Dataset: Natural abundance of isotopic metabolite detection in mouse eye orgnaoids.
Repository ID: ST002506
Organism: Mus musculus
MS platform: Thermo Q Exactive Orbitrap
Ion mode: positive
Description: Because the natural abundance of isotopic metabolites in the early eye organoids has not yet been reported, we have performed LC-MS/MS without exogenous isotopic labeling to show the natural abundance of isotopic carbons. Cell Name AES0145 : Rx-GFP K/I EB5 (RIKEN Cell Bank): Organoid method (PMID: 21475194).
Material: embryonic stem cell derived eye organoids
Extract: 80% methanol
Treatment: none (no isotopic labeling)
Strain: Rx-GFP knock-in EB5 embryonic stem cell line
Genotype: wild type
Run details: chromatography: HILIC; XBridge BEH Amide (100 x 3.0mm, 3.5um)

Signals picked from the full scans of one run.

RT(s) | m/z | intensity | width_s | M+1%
282 | 123.059 | 7.9e4 | 27 | -
282 | 182.092 | 4.0e4 | 24 | -
282 | 129.084 | 3.7e4 | 15 | -
285 | 90.082 | 1.0e5 | 94 | -
285 | 102.091 | 5.6e4 | 89 | -
285 | 173.147 | 4.5e4 | 10 | -
285 | 180.102 | 3.3e4 | 31 | -
287 | 132.097 | 1.0e5 | 21 | -
287 | 132.097 | 1.0e5 | 39 | -
287 | 116.108 | 8.1e4 | 84 | -
287 | 82.048 | 7.7e4 | 71 | -
287 | 179.117 | 5.7e4 | 68 | -
287 | 132.121 | 5.0e4 | 41 | -
289 | 112.896 | 4.2e5 | 8 | -
289 | 76.067 | 3.4e5 | 87 | -
289 | 132.131 | 1.0e5 | 49 | -
289 | 130.133 | 7.1e4 | 63 | -
289 | 143.118 | 6.5e4 | 66 | -
289 | 203.076 | 6.5e4 | 56 | -
289 | 160.125 | 6.0e4 | 10 | -
289 | 199.154 | 5.6e4 | 70 | -
289 | 202.153 | 4.3e4 | 58 | -
289 | 121.974 | 4.0e4 | 21 | -
289 | 157.133 | 4.0e4 | 14 | -
289 | 199.190 | 3.9e4 | 40 | -
290 | 155.136 | 1.4e5 | 63 | -
290 | 146.110 | 1.1e5 | 63 | -
290 | 184.180 | 6.8e4 | 72 | -
290 | 171.158 | 5.6e4 | 101 | -
290 | 165.058 | 4.8e4 | 15 | -
290 | 131.127 | 4.2e4 | 53 | -
290 | 149.082 | 4.0e4 | 32 | -
290 | 113.080 | 3.8e4 | 19 | -
292 | 147.148 | 5.5e4 | 79 | -
292 | 230.195 | 5.1e4 | 58 | -
292 | 172.152 | 4.8e4 | 40 | -
294 | 108.068 | 6.9e4 | 66 | -
294 | 231.162 | 6.7e4 | 47 | -
294 | 171.112 | 6.0e4 | 63 | -
294 | 248.205 | 4.7e4 | 51 | -
